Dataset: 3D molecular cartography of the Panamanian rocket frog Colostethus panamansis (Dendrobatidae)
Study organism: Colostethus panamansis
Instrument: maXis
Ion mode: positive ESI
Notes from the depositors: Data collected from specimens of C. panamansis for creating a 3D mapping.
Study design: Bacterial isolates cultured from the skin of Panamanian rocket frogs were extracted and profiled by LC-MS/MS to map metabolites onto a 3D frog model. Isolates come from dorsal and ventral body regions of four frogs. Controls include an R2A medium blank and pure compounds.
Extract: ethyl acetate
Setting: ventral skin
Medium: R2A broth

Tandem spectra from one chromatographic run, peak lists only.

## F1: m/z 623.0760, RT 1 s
         m/z    intensité
-------------------------
    331.9546         0.12
    393.9712         0.24
    413.9776         0.16
    415.9740         0.14
    455.9877         0.19
    475.9936         0.21
    477.9901         0.36
    540.0062         1.00
    541.0092         0.12
    558.0168         0.28

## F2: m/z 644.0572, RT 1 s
         m/z    intensité
-------------------------
    215.0383         0.64
    221.0688         0.39
    314.1167         0.42
    349.9371         0.52
    421.8249         0.47
    438.4199         0.38
    485.9672         0.39
    528.4102         0.39
    602.0179         1.00
    637.9667         0.45

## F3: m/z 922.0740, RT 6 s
         m/z    intensité
-------------------------
    178.0093         0.63
    258.9880         0.44
    272.0019         0.37
    456.9373         0.38
    599.8591         0.61
    607.8139         0.48
    622.0360         1.00
    677.9341         0.63
    718.7004         0.40
    790.9883         0.43

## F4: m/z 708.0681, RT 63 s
         m/z    intensité
-------------------------
    539.9998         0.13
    562.0105         0.16
    582.0110         0.36
    602.0240         1.00
    603.0235         0.11
    669.9996         0.14
    688.0076         0.28
    689.0123         0.13
    690.0073         0.39
    706.0048         0.14

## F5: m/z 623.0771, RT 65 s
         m/z    intensité
-------------------------
    226.9514         0.12
    331.9527         0.18
    351.9622         0.14
    393.9742         0.18
    413.9737         0.17
    455.9911         0.16
    475.9974         0.20
    477.9918         0.35
    540.0062         1.00
    558.0185         0.36

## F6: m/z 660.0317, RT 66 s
         m/z    intensité
-------------------------
    106.9502         0.20
    122.9251         0.38
    174.9366         0.31
    226.9491         0.61
    236.9058         0.30
    242.9274         1.00
    272.9478         0.19
    288.9178         0.26
    320.8671         0.34
    378.8973         0.18

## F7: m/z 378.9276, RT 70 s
         m/z    intensité
-------------------------
    106.9521         1.00
    108.9436         0.05
    158.9693         0.10
    159.9664         0.05
    174.9382         0.35
    175.9442         0.07
    176.9365         0.06
    226.9448         0.06
    242.9274         0.46
    244.9175         0.05

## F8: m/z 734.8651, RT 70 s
         m/z    intensité
-------------------------
    122.9243         0.25
    174.9382         0.18
    190.9135         0.14
    226.9523         0.21
    242.9252         1.00
    258.8999         0.64
    260.8971         0.09
    310.9156         0.09
    378.8994         0.21
    394.8724         0.12

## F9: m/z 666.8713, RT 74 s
         m/z    intensité
-------------------------
    106.9504         0.11
    122.9243         0.48
    174.9366         0.23
    190.9127         0.22
    226.9518         0.18
    242.9250         1.00
    258.8993         0.60
    260.8957         0.13
    378.9010         0.12
    394.8776         0.10

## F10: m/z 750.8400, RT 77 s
         m/z    intensité
-------------------------
    122.9243         0.41
    190.9111         0.19
    242.9265         0.60
    258.9004         1.00
    260.8997         0.13
    274.8739         0.33
    326.8854         0.11
    378.8992         0.12
    394.8761         0.15
    462.8667         0.08

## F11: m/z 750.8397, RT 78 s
         m/z    intensité
-------------------------
    122.9237         0.31
    174.9369         0.15
    190.9121         0.24
    242.9262         0.57
    258.8992         1.00
    260.8990         0.15
    274.8717         0.19
    378.8997         0.14
    394.8735         0.16
    462.8678         0.09

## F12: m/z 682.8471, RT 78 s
         m/z    intensité
-------------------------
    106.9525         0.03
    122.9246         0.18
    190.9130         0.08
    226.9504         0.05
    242.9270         0.13
    258.9002         0.19
    271.9497         0.04
    274.8778         0.06
    622.0281         1.00
    623.0329         0.13

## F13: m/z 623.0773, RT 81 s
         m/z    intensité
-------------------------
    331.9542         0.13
    393.9707         0.22
    413.9736         0.14
    415.9705         0.16
    455.9875         0.20
    475.9920         0.25
    477.9894         0.47
    540.0063         1.00
    541.0069         0.11
    558.0172         0.36

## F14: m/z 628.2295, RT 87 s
         m/z    intensité
-------------------------
    127.0395         0.15
    140.0707         0.55
    170.0825         0.87
    188.0898         0.28
    206.1026         0.54
    225.0168         0.13
    448.1215         1.00
    449.1243         0.10
    610.1757         0.25
    611.1725         0.10

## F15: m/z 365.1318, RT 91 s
         m/z    intensité
-------------------------
    127.0389         0.13
    152.0515         0.19
    174.0798         0.11
    191.1018         0.11
    201.0900         0.12
    203.0529         1.00
    220.0543         0.11
    235.0781         0.15
    245.0634         0.19
    275.0694         0.10

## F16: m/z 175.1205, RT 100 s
         m/z    intensité
-------------------------
     98.0635         0.16
     99.0446         0.05
    108.0656         0.07
    109.0649         0.05
    112.0739         0.30
    113.0835         0.05
    116.0705         1.00
    117.0689         0.09
    148.9790         0.05
    173.0893         0.08

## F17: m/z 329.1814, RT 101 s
         m/z    intensité
-------------------------
    113.0349         0.25
    116.0696         0.24
    152.0571         0.16
    155.0450         1.00
    156.0457         0.15
    158.0929         0.45
    172.0705         0.19
    175.1183         0.26
    204.0504         0.29
    312.1324         0.13

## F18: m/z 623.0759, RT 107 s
         m/z    intensité
-------------------------
    331.9569         0.16
    393.9727         0.26
    413.9773         0.17
    415.9727         0.17
    455.9870         0.27
    475.9928         0.25
    477.9901         0.48
    540.0060         1.00
    541.0107         0.17
    558.0167         0.36

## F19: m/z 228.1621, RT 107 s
         m/z    intensité
-------------------------
     98.0602         0.41
    138.0529         0.06
    141.0671         0.45
    141.1034         0.59
    141.1575         0.07
    142.0945         0.08
    169.0986         1.00
    170.1032         0.14
    171.0764         0.10
    196.0606         0.34

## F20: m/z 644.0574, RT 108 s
         m/z    intensité
-------------------------
    163.0735         0.51
    189.0081         1.00
    229.1206         0.60
    303.1684         0.60
    315.9346         0.50
    332.0804         0.48
    397.1756         0.72
    399.1376         0.52
    444.0497         0.57
    498.1200         0.51

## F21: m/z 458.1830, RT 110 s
         m/z    intensité
-------------------------
    110.0750         0.05
    116.0335         0.29
    128.0675         0.10
    134.0452         1.00
    135.0461         0.09
    244.1633         0.05
    286.1474         0.05
    299.0938         0.06
    302.1361         0.06
    324.1355         0.04

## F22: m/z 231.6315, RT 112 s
         m/z    intensité
-------------------------
    128.0706         1.00
    129.0712         0.10
    130.0470         0.08
    170.1003         0.08
    173.0891         0.11
    193.0956         0.11
    196.0629         0.18
    199.1077         0.24
    200.1156         0.11
    213.9202         0.11

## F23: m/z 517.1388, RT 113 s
         m/z    intensité
-------------------------
    127.0330         0.28
    201.0628         0.15
    202.0728         1.00
    232.0326         0.17
    294.1121         0.27
    327.0864         0.14
    357.1211         0.14
    401.1162         0.66
    402.1150         0.13
    419.1269         0.16

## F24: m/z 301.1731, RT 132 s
         m/z    intensité
-------------------------
    127.0920         0.11
    129.1035         0.13
    135.0293         0.17
    152.0563         1.00
    153.0443         0.13
    155.0826         0.12
    169.0984         0.11
    187.1061         0.20
    197.0937         0.16
    267.0971         0.17

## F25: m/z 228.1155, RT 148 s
         m/z    intensité
-------------------------
    116.0681         0.08
    141.0665         1.00
    142.0672         0.06
    148.9395         0.10
    166.9438         0.09
    169.0584         0.15
    184.9566         0.16
    202.9645         0.15
    211.0725         0.29
    212.9527         0.11

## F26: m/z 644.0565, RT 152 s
         m/z    intensité
-------------------------
    129.1040         0.69
    207.1220         0.62
    226.1265         1.00
    227.0981         0.73
    239.0618         0.53
    272.0724         0.56
    402.1151         0.53
    427.0545         0.58
    469.9664         0.57
    498.2789         0.72

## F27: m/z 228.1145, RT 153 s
         m/z    intensité
-------------------------
    124.0417         0.10
    141.0660         1.00
    142.0668         0.13
    167.0846         0.16
    169.0620         0.27
    184.1117         0.16
    184.9602         0.17
    196.0601         0.16
    211.0739         0.27
    212.0781         0.12

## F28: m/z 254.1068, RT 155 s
         m/z    intensité
-------------------------
    163.0602         0.27
    177.0658         0.32
    178.0718         0.22
    190.0732         0.53
    192.0530         0.30
    193.0610         0.72
    194.0673         0.50
    206.0671         1.00
    218.0677         0.28
    236.0768         0.28

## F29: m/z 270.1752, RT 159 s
         m/z    intensité
-------------------------
    141.0643         0.09
    165.1026         0.09
    166.1076         0.02
    183.1116         0.04
    210.1235         0.05
    211.1073         1.00
    212.1113         0.11
    213.1137         0.03

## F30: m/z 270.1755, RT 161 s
         m/z    intensité
-------------------------
     98.0591         0.03
    141.0659         0.09
    165.1012         0.06
    183.1110         0.09
    210.1238         0.05
    211.1077         1.00
    212.1109         0.14

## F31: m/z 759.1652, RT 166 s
         m/z    intensité
-------------------------
    121.0651         0.22
    122.0653         0.02
    138.0912         0.06
    540.0016         0.02
    622.0292         1.00
    623.0335         0.16
    624.0253         0.02

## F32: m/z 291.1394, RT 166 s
         m/z    intensité
-------------------------
    113.0771         0.12
    128.0688         1.00
    134.0460         0.08
    135.0989         0.10
    152.0554         0.13
    195.9138         0.10
    206.0989         0.07
    209.0920         0.12
    211.0804         0.12
    238.9348         0.07

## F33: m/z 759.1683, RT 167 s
         m/z    intensité
-------------------------
    121.0652         0.34
    122.0668         0.03
    138.0923         0.06
    540.0021         0.05
    622.0291         1.00
    623.0294         0.15
    624.0383         0.03

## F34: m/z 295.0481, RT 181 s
         m/z    intensité
-------------------------
    110.0545         0.06
    132.1024         0.07
    159.0098         1.00
    160.9989         0.08
    164.1158         0.13
    185.1001         0.07
    191.0348         0.09
    192.9807         0.10
    193.9693         0.07
    210.9944         0.08

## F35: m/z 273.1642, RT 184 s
         m/z    intensité
-------------------------
    116.0693         0.23
    119.0170         0.20
    137.0245         0.05
    142.0868         0.09
    144.0656         1.00
    145.0714         0.08
    209.1276         0.07
    227.1384         0.06
    240.9646         0.05
    256.9933         0.05

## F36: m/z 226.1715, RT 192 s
         m/z    intensité
-------------------------
     98.0605         0.04
    125.0713         0.80
    126.0736         0.05
    136.1129         0.04
    154.0724         0.30
    181.1341         0.17
    182.1393         0.04
    184.9554         0.04
    209.1276         1.00
    210.1299         0.10

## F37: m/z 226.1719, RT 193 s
         m/z    intensité
-------------------------
    112.0758         0.06
    125.0708         0.89
    126.0734         0.04
    136.1110         0.05
    153.0662         0.09
    154.0730         0.39
    155.0770         0.05
    181.1329         0.20
    209.1287         1.00
    210.1321         0.18

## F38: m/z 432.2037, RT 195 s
         m/z    intensité
-------------------------
    145.0588         0.11
    173.0537         0.20
    189.0869         1.00
    190.0900         0.11
    195.1155         0.04
    199.0735         0.05
    226.1579         0.04
    242.0780         0.04
    244.0895         0.04
    276.1204         0.04

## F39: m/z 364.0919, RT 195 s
         m/z    intensité
-------------------------
    102.0563         0.03
    135.0284         0.10
    152.0557         1.00
    153.0419         0.09
    153.0589         0.13
    176.9982         0.02
    182.0393         0.02
    209.1272         0.03
    226.1517         0.06
    263.1113         0.03

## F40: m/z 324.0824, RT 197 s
         m/z    intensité
-------------------------
    110.0701         0.13
    112.0509         1.00
    113.0539         0.12
    114.0947         0.07
    139.0697         0.07
    171.0467         0.08
    178.0612         0.10
    183.0125         0.08
    184.0415         0.08
    195.0898         0.08

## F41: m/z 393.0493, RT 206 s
         m/z    intensité
-------------------------
    206.9819         0.29
    243.0034         0.54
    261.0121         1.00
    307.0157         0.15
    322.0221         0.20
    332.0088         0.20
    350.0179         0.35
    368.0266         0.35
    369.0185         0.16
    375.0122         0.23

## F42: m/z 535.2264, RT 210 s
         m/z    intensité
-------------------------
    102.0557         0.18
    148.0596         0.22
    167.0815         0.27
    195.0767         0.38
    213.0871         0.33
    231.0984         0.49
    241.0822         0.99
    259.0925         1.00
    277.1039         0.15
    352.1134         0.24

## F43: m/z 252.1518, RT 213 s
         m/z    intensité
-------------------------
    106.0291         1.00
    118.9623         0.09
    126.0509         0.07
    152.0532         0.12
    158.0734         0.07
    169.0682         0.07
    173.0234         0.09
    186.1179         0.07
    189.1041         0.58
    190.1029         0.20

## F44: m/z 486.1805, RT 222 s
         m/z    intensité
-------------------------
    123.0432         0.11
    129.1057         0.04
    136.0769         0.50
    147.0415         0.11
    165.0544         0.58
    166.0567         0.16
    182.0807         1.00
    183.0831         0.07
    189.0879         0.05
    318.9582         0.06

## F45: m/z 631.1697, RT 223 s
         m/z    intensité
-------------------------
    137.0536         0.05
    153.0405         0.16
    154.0428         0.13
    175.0234         1.00
    193.0342         0.19
    248.9553         0.05
    327.0585         0.09
    351.0417         0.06
    361.0199         0.06
    421.1667         0.05

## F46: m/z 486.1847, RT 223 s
         m/z    intensité
-------------------------
    123.0428         0.13
    136.0749         0.37
    147.0461         0.08
    153.0385         0.28
    165.0547         0.83
    166.0561         0.20
    182.0802         1.00
    183.0807         0.12
    231.0961         0.08
    244.1239         0.10

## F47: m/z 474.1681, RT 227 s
         m/z    intensité
-------------------------
    153.0399         1.00
    165.0547         0.12
    167.0905         0.10
    209.1273         0.11
    245.0133         0.09
    245.1140         0.12
    263.0205         0.11
    284.8890         0.11
    343.0276         0.19
    361.0323         0.36

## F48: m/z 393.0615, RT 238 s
         m/z    intensité
-------------------------
    130.0840         0.06
    146.9978         0.06
    152.0744         0.08
    156.9812         0.55
    174.9893         0.39
    193.0016         1.00
    211.0137         0.50
    212.0176         0.09
    275.0069         0.29
    293.0186         0.13

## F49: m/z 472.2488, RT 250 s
         m/z    intensité
-------------------------
    115.0847         0.37
    187.0699         0.35
    205.0822         0.51
    209.0940         0.64
    240.1456         0.61
    251.1112         0.33
    268.1409         0.58
    308.1367         0.38
    343.1729         1.00
    344.1639         0.38

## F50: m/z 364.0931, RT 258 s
         m/z    intensité
-------------------------
    135.0297         0.12
    140.0572         0.04
    152.0575         1.00
    153.0413         0.11
    153.0622         0.09
    167.0432         0.05
    168.0494         0.19
    189.9837         0.04
    259.0052         0.04
    348.0512         0.04

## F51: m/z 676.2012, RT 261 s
         m/z    intensité
-------------------------
    168.0515         0.29
    169.0495         0.05
    184.0471         0.05
    190.0344         1.00
    191.0352         0.05
    192.0426         0.05
    208.0492         0.13
    213.0163         0.06
    383.1253         0.04
    627.1735         0.04

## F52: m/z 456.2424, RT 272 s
         m/z    intensité
-------------------------
    143.0848         0.33
    155.0845         0.11
    171.0755         0.48
    189.0865         0.79
    211.1208         0.09
    268.1367         0.09
    286.1395         1.00
    292.1612         0.10
    294.8546         0.09
    343.1567         0.09

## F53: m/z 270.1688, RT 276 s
         m/z    intensité
-------------------------
    118.9201         0.11
    124.0063         0.11
    136.9318         0.54
    154.9425         0.54
    172.9534         0.78
    188.9253         0.11
    190.9627         1.00
    193.0927         0.09
    208.9731         0.09
    252.9175         0.19

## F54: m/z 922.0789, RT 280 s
         m/z    intensité
-------------------------
    332.8822         0.78
    350.8931         0.81
    430.8618         1.00
    432.1550         0.13
    432.6607         0.23
    433.9625         0.14
    445.8235         0.16
    528.8548         0.15
    530.1402         0.15
    783.3810         0.16

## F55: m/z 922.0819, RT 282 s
         m/z    intensité
-------------------------
    218.9415         0.13
    315.1133         0.14
    332.8866         0.16
    347.8388         0.12
    350.8932         0.65
    368.9107         0.12
    430.8590         1.00
    435.8709         0.11
    448.8837         0.13
    533.1227         0.11

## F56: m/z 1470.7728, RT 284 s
         m/z    intensité
-------------------------
     98.9851         0.08
    196.9618         0.63
    294.9377         0.78
    392.9143         1.00
    490.8903         0.87
    492.8922         0.10
    588.8687         0.61
    686.8382         0.30
    784.8176         0.27
    980.7905         0.09

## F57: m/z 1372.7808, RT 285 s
         m/z    intensité
-------------------------
    196.9610         0.93
    294.9393         0.90
    392.9167         0.92
    479.0175         0.09
    490.8943         1.00
    492.8881         0.09
    588.8685         0.56
    686.8497         0.20
    784.8206         0.23
    882.8151         0.10

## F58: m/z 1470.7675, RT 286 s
         m/z    intensité
-------------------------
    196.9624         0.68
    228.0268         0.05
    294.9371         0.91
    392.9178         1.00
    490.8922         0.94
    492.9011         0.05
    588.8690         0.53
    686.8413         0.34
    784.8281         0.18
    882.7802         0.09

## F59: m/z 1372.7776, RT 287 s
         m/z    intensité
-------------------------
     98.9853         0.04
    196.9606         0.57
    294.9387         0.81
    392.9169         1.00
    490.8941         0.66
    588.8657         0.26
    590.8643         0.04
    686.8416         0.23
    784.8116         0.11
    882.8144         0.06

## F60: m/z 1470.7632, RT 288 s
         m/z    intensité
-------------------------
    196.9612         0.52
    294.9382         0.67
    392.9147         1.00
    490.8903         0.75
    588.8703         0.50
    686.8484         0.36
    784.8252         0.15
    882.8101         0.09
    980.7885         0.08
   1078.7499         0.08

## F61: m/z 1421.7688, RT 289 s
         m/z    intensité
-------------------------
     98.9868         0.11
    196.9622         1.00
    294.9391         0.82
    392.9169         0.57
    490.8908         0.57
    543.7946         0.08
    588.8698         0.27
    686.8458         0.36
    784.8099         0.20
    882.8023         0.25

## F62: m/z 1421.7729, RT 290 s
         m/z    intensité
-------------------------
     98.9857         0.08
    196.9614         1.00
    294.9378         0.72
    392.9132         0.52
    490.8974         0.45
    588.8664         0.41
    641.7753         0.07
    686.8572         0.33
    784.8240         0.21
    882.8055         0.14

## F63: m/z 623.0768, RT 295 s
         m/z    intensité
-------------------------
    331.9542         0.15
    393.9708         0.25
    413.9770         0.15
    415.9735         0.14
    455.9870         0.20
    475.9937         0.23
    477.9899         0.37
    540.0062         1.00
    541.0083         0.10
    558.0162         0.34

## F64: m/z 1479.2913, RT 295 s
         m/z    intensité
-------------------------
     98.9846         0.16
    196.9626         1.00
    294.9372         0.52
    392.9246         0.31
    490.8928         0.25
    588.8753         0.25
    686.8464         0.19
    708.8342         0.12
    784.8201         0.12
    801.8596         0.22

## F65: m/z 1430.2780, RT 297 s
         m/z    intensité
-------------------------
     98.9849         0.12
    196.9614         1.00
    294.9381         0.65
    392.9109         0.45
    490.9066         0.11
    588.8696         0.10
    605.9023         0.11
    686.8484         0.13
    784.8083         0.14
    801.8380         0.10

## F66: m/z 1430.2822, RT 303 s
         m/z    intensité
-------------------------
     98.9861         0.15
    196.9607         0.60
    294.9404         1.00
    392.9170         0.46
    409.9488         0.15
    490.8911         0.42
    507.9201         0.13
    588.8649         0.21
    605.8980         0.15
   1078.7435         0.13

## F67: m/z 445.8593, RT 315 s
         m/z    intensité
-------------------------
    205.0197         0.09
    234.9066         0.09
    249.8726         0.35
    250.8816         0.09
    267.8817         0.29
    268.8834         0.15
    270.9308         0.10
    285.8918         1.00
    347.8524         0.13
    365.8580         0.14

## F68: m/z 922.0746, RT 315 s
         m/z    intensité
-------------------------
    240.9269         0.14
    332.8858         0.36
    350.8933         0.50
    352.9122         0.11
    430.8130         0.14
    430.8594         1.00
    432.8677         0.16
    448.8714         0.22
    528.8641         0.12
    725.7911         0.10

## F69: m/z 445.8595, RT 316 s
         m/z    intensité
-------------------------
    249.8708         0.30
    252.9248         0.15
    267.8853         0.51
    268.8921         0.35
    270.8920         0.14
    270.9248         0.09
    285.8951         1.00
    286.8941         0.10
    347.8434         0.14
    365.8604         0.12

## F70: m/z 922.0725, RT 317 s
         m/z    intensité
-------------------------
    112.0489         0.11
    306.0479         0.12
    330.9106         0.11
    332.8829         0.16
    350.8944         0.40
    430.8618         1.00
    432.6956         0.14
    433.9601         0.13
    448.8732         0.11
    789.9830         0.14

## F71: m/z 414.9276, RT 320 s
         m/z    intensité
-------------------------
    120.9666         1.00
    138.9762         0.06
    149.0620         0.07
    218.9448         0.14
    236.9370         0.05
    254.9569         0.07
    256.9436         0.15
    300.8913         0.05
    318.8967         0.08
    336.9133         0.10

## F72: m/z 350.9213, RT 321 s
         m/z    intensité
-------------------------
    136.9304         0.48
    154.9424         0.31
    172.9536         0.44
    190.9619         0.71
    208.9715         0.13
    234.9128         0.23
    250.8791         0.14
    252.9190         0.49
    270.9297         1.00
    286.8989         0.14

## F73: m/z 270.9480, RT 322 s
         m/z    intensité
-------------------------
    136.9293         0.42
    154.9400         0.40
    172.9525         0.63
    173.0087         0.14
    173.0909         0.12
    188.9207         0.10
    190.9638         1.00
    192.0654         0.13
    208.9757         0.19
    234.9111         0.25

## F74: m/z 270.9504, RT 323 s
         m/z    intensité
-------------------------
    125.0606         0.08
    136.9310         0.48
    154.9435         0.28
    155.0400         0.11
    172.9529         0.42
    174.0726         0.08
    190.9620         1.00
    208.9748         0.16
    234.9086         0.36
    252.9190         0.13

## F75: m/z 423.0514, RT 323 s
         m/z    intensité
-------------------------
     97.0313         0.13
     99.0298         0.07
    113.0350         0.15
    115.0409         0.12
    127.0333         0.13
    137.0019         0.09
    152.9897         0.06
    213.0141         1.00
    227.0773         0.16
    323.1100         0.11

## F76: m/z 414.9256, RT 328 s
         m/z    intensité
-------------------------
    120.9657         1.00
    124.0158         0.10
    155.0857         0.19
    169.0968         0.07
    218.9430         0.22
    236.9368         0.10
    254.9505         0.10
    256.9413         0.11
    318.8940         0.15
    336.8994         0.18

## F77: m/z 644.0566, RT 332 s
         m/z    intensité
-------------------------
    115.0446         0.09
    249.8743         0.12
    267.8850         0.20
    268.8925         0.16
    270.8859         0.09
    285.9017         0.21
    347.0242         0.14
    347.8509         0.52
    365.8576         1.00
    445.8340         0.12

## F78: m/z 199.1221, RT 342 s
         m/z    intensité
-------------------------
     97.0754         0.17
     98.9837         1.00
    125.0695         0.14
    126.0755         0.07
    153.1030         0.41
    154.1037         0.07
    166.9450         0.09
    178.9654         0.08
    181.0966         0.11
    184.9578         0.08

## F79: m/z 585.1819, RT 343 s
         m/z    intensité
-------------------------
    109.0305         0.12
    127.0396         1.00
    128.0461         0.07
    207.0066         0.10
    225.0175         0.20
    226.0185         0.07
    243.0294         0.26
    311.0359         0.08
    475.9982         0.08
    558.0142         0.19

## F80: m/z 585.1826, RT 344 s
         m/z    intensité
-------------------------
     98.9842         0.30
    109.0292         0.05
    127.0381         1.00
    145.0548         0.05
    207.0052         0.13
    225.0179         0.65
    226.0200         0.07
    243.0269         0.25
    337.1490         0.05
    558.0236         0.14

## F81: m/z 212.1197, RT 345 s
         m/z    intensité
-------------------------
    125.0716         1.00
    126.0753         0.21
    134.0576         0.15
    152.0719         0.12
    153.0677         0.10
    166.9456         0.11
    168.0559         0.16
    184.9563         0.09
    195.0735         0.30
    202.9691         0.31

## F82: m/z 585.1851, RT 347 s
         m/z    intensité
-------------------------
     98.9844         0.21
     99.0461         0.04
    109.0300         0.13
    127.0386         1.00
    171.0068         0.05
    207.0080         0.15
    225.0162         0.82
    243.0250         0.24
    405.0776         0.05
    558.0221         0.08

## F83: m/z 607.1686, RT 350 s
         m/z    intensité
-------------------------
    120.9656         0.05
    152.0586         0.05
    203.0511         0.06
    210.1134         0.06
    265.0066         0.13
    365.1130         0.06
    427.0600         0.25
    445.0739         1.00
    446.0842         0.07
    527.1616         0.07

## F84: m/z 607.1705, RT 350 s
         m/z    intensité
-------------------------
     97.0521         0.07
    246.9960         0.10
    265.0026         0.09
    307.0142         0.08
    332.9554         0.11
    400.2034         0.08
    427.0753         0.11
    445.0721         1.00
    446.0685         0.09
    590.1108         0.08

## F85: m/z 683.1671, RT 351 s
         m/z    intensité
-------------------------
     98.9875         0.18
    127.0403         0.48
    225.0163         1.00
    226.0126         0.07
    241.0783         0.10
    243.0242         0.57
    261.0295         0.10
    405.0817         0.27
    539.9893         0.09
    622.0255         0.41

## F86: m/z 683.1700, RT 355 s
         m/z    intensité
-------------------------
    109.0324         0.07
    127.0398         0.34
    171.0058         0.08
    207.0049         0.14
    225.0171         1.00
    243.0265         0.34
    244.0311         0.07
    261.0378         0.08
    405.0782         0.27
    622.0333         0.31

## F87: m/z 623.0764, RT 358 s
         m/z    intensité
-------------------------
    331.9549         0.12
    393.9706         0.21
    413.9764         0.15
    415.9725         0.15
    455.9877         0.18
    475.9943         0.23
    477.9889         0.42
    540.0059         1.00
    541.0085         0.11
    558.0165         0.35

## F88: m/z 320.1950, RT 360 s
         m/z    intensité
-------------------------
    136.0766         0.06
    155.0832         0.12
    188.1065         0.09
    216.1008         0.22
    217.0989         0.05
    233.1304         0.38
    234.1274         0.11
    261.1233         1.00
    262.1318         0.20
    263.1256         0.06

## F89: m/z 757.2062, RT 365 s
         m/z    intensité
-------------------------
    127.0421         0.11
    128.0466         0.09
    136.0714         0.08
    225.0157         1.00
    243.0265         0.51
    405.0810         0.36
    407.0818         0.12
    434.9578         0.08
    479.1133         0.12
    622.0375         0.16

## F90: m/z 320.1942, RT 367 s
         m/z    intensité
-------------------------
     98.0627         0.10
    107.0471         0.07
    136.0742         0.08
    155.0825         0.08
    216.1023         0.12
    233.1287         0.34
    234.1302         0.05
    261.1233         1.00
    262.1261         0.16
    303.1527         0.05

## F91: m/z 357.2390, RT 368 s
         m/z    intensité
-------------------------
    100.0755         0.13
    120.0824         0.08
    129.1036         0.18
    130.0841         0.27
    138.0877         0.11
    147.1125         0.25
    155.1198         0.09
    157.0953         0.08
    183.1128         1.00
    227.0711         0.08

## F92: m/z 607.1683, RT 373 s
         m/z    intensité
-------------------------
    120.9651         0.04
    247.0002         0.10
    265.0123         0.05
    283.0176         0.05
    365.1135         0.04
    419.0502         0.04
    427.0634         0.20
    445.0736         1.00
    446.0787         0.18
    447.0717         0.04

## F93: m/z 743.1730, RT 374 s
         m/z    intensité
-------------------------
    105.0680         0.14
    122.0999         0.09
    225.0149         0.11
    243.0298         0.09
    398.0158         0.04
    458.8690         0.04
    539.9975         0.04
    622.0310         1.00
    623.0315         0.17
    624.0300         0.04

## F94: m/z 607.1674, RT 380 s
         m/z    intensité
-------------------------
    203.0505         0.06
    265.0092         0.27
    347.1024         0.09
    366.1088         0.08
    385.0385         0.06
    427.0579         0.13
    445.0749         1.00
    446.0769         0.14
    447.0690         0.06
    527.1532         0.05

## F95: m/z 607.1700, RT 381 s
         m/z    intensité
-------------------------
    167.0298         0.07
    195.0054         0.08
    203.0504         0.13
    265.0053         0.12
    365.1058         0.08
    385.0541         0.13
    427.0667         0.21
    445.0729         1.00
    446.0677         0.18
    589.1128         0.11

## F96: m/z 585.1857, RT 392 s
         m/z    intensité
-------------------------
     98.9856         0.22
    109.0278         0.10
    127.0393         1.00
    128.0414         0.08
    207.0051         0.30
    225.0169         0.78
    243.0304         0.17
    405.0865         0.08
    435.1266         0.09
    558.0188         0.18

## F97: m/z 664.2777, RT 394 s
         m/z    intensité
-------------------------
    102.0539         0.23
    148.0610         0.19
    195.0784         0.16
    213.0876         0.23
    231.0993         0.43
    241.0811         1.00
    259.0934         0.70
    388.1349         0.35
    406.1372         0.21
    622.0288         0.87

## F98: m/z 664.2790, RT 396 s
         m/z    intensité
-------------------------
    102.0546         0.34
    148.0598         0.22
    213.0872         0.69
    231.0969         0.87
    241.0825         0.76
    259.0940         1.00
    352.1181         0.31
    370.1224         0.36
    388.1337         0.21
    622.0251         0.50

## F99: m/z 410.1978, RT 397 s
         m/z    intensité
-------------------------
    111.0876         0.11
    163.0625         1.00
    214.1132         0.08
    239.0336         0.13
    247.0533         0.11
    257.0427         0.19
    262.9581         0.10
    275.0559         0.36
    276.0580         0.10
    303.0085         0.22

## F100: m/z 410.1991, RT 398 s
         m/z    intensité
-------------------------
    147.0757         0.07
    163.0600         1.00
    164.0691         0.12
    183.0735         0.11
    257.0490         0.06
    258.0530         0.06
    275.0568         0.16
    295.0976         0.09
    321.0215         0.06
    340.8371         0.06

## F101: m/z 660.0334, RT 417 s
         m/z    intensité
-------------------------
    102.0550         0.28
    173.0204         1.00
    241.0826         0.79
    259.0935         0.70
    281.0453         0.48
    299.0526         0.30
    317.0672         0.29
    370.1257         0.34
    388.1375         0.39
    479.1138         0.55

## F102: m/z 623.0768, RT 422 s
         m/z    intensité
-------------------------
    331.9534         0.11
    393.9708         0.19
    413.9750         0.16
    415.9707         0.11
    455.9888         0.22
    475.9929         0.27
    477.9897         0.37
    540.0049         1.00
    541.0121         0.11
    558.0168         0.36

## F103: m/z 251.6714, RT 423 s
         m/z    intensité
-------------------------
    120.0811         0.05
    125.0709         0.09
    129.0996         0.03
    136.0639         0.03
    166.0668         0.02
    167.1205         0.14
    194.1257         0.07
    195.1130         1.00
    220.1071         0.04
    237.1328         0.06

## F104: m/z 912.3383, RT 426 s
         m/z    intensité
-------------------------
    127.0403         0.08
    225.0156         1.00
    243.0275         0.79
    244.0346         0.07
    261.0370         0.24
    405.0782         0.68
    406.0994         0.08
    423.0921         0.17
    567.1428         0.15
    585.1578         0.08

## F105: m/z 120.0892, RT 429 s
         m/z    intensité
-------------------------
    102.0446         0.14
    103.0544         1.00
    103.8651         0.03
    104.0568         0.04
    104.1011         0.05
    105.0558         0.03
    106.0750         0.04
    117.0566         0.04
    118.0644         0.06
    118.0966         0.04

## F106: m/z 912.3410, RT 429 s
         m/z    intensité
-------------------------
     98.9859         0.10
    127.0403         0.19
    207.0055         0.14
    225.0152         0.79
    243.0279         1.00
    261.0356         0.12
    405.0796         0.83
    406.0879         0.15
    423.0857         0.29
    681.1548         0.11

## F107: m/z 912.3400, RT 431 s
         m/z    intensité
-------------------------
     98.9852         0.09
    127.0375         0.24
    225.0157         0.82
    243.0278         0.64
    244.0228         0.10
    405.0804         1.00
    406.0800         0.07
    423.0903         0.14
    567.1248         0.08
    585.1362         0.06

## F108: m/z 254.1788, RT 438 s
         m/z    intensité
-------------------------
     98.0604         0.07
    112.0869         0.08
    125.0698         0.18
    167.1174         0.21
    168.1503         0.07
    169.1313         0.25
    194.1275         0.07
    195.1131         1.00
    196.1157         0.13
    197.1276         0.32

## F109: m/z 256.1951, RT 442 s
         m/z    intensité
-------------------------
     98.0610         0.10
     99.0625         0.13
    124.1119         0.15
    152.1091         0.15
    169.1347         0.25
    195.1118         0.63
    196.1190         0.13
    197.1281         1.00
    198.1330         0.25
    254.1538         0.11

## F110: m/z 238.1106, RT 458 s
         m/z    intensité
-------------------------
    147.0667         0.19
    176.0557         0.21
    177.0684         0.34
    178.0721         1.00
    179.0759         0.25
    190.0734         0.42
    192.0877         0.22
    202.0706         0.44
    203.0796         0.14
    220.0831         0.56

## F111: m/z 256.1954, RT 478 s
         m/z    intensité
-------------------------
     98.0601         0.12
    127.0877         0.04
    152.1043         0.13
    153.1090         0.05
    169.1331         0.41
    169.1611         0.05
    170.1373         0.06
    197.1294         1.00
    198.1340         0.20
    211.1620         0.04

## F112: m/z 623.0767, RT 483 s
         m/z    intensité
-------------------------
    331.9551         0.12
    393.9719         0.22
    413.9760         0.16
    415.9734         0.18
    455.9867         0.20
    475.9923         0.25
    477.9897         0.43
    540.0068         1.00
    541.0082         0.11
    558.0168         0.34

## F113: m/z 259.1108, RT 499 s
         m/z    intensité
-------------------------
    102.0564         0.18
    129.0648         0.14
    130.0506         1.00
    148.0617         0.30
    195.0790         0.14
    226.0948         0.14
    227.1061         0.38
    230.1257         0.10
    242.1277         0.31
    243.1256         0.09

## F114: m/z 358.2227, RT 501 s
         m/z    intensité
-------------------------
    116.0704         0.12
    148.0972         0.11
    183.1490         1.00
    199.1107         0.14
    204.1366         0.17
    210.0406         0.53
    211.1460         0.75
    213.1286         0.12
    227.1406         0.36
    270.1885         0.12

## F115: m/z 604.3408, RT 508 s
         m/z    intensité
-------------------------
    136.0768         0.36
    169.1342         0.68
    197.1283         0.74
    227.1051         0.68
    229.1174         0.32
    233.1295         0.66
    261.1236         1.00
    326.1720         0.91
    360.1926         0.40
    489.2299         0.66

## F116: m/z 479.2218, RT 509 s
         m/z    intensité
-------------------------
    138.0549         0.33
    144.0659         0.10
    146.0601         0.21
    168.0673         0.10
    186.0760         0.09
    188.0706         1.00
    189.0746         0.10
    205.0963         0.10
    249.0981         0.06
    276.1053         0.06

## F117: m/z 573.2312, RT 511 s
         m/z    intensité
-------------------------
    208.0573         0.04
    226.0690         0.11
    279.1319         0.03
    298.0896         1.00
    299.0933         0.13
    300.0919         0.03

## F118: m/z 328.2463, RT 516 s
         m/z    intensité
-------------------------
    116.0711         0.29
    120.0814         0.39
    136.0758         0.12
    140.0694         0.26
    169.1328         1.00
    170.1374         0.10
    183.1476         0.12
    185.0933         0.16
    195.0495         0.10
    197.1314         0.09
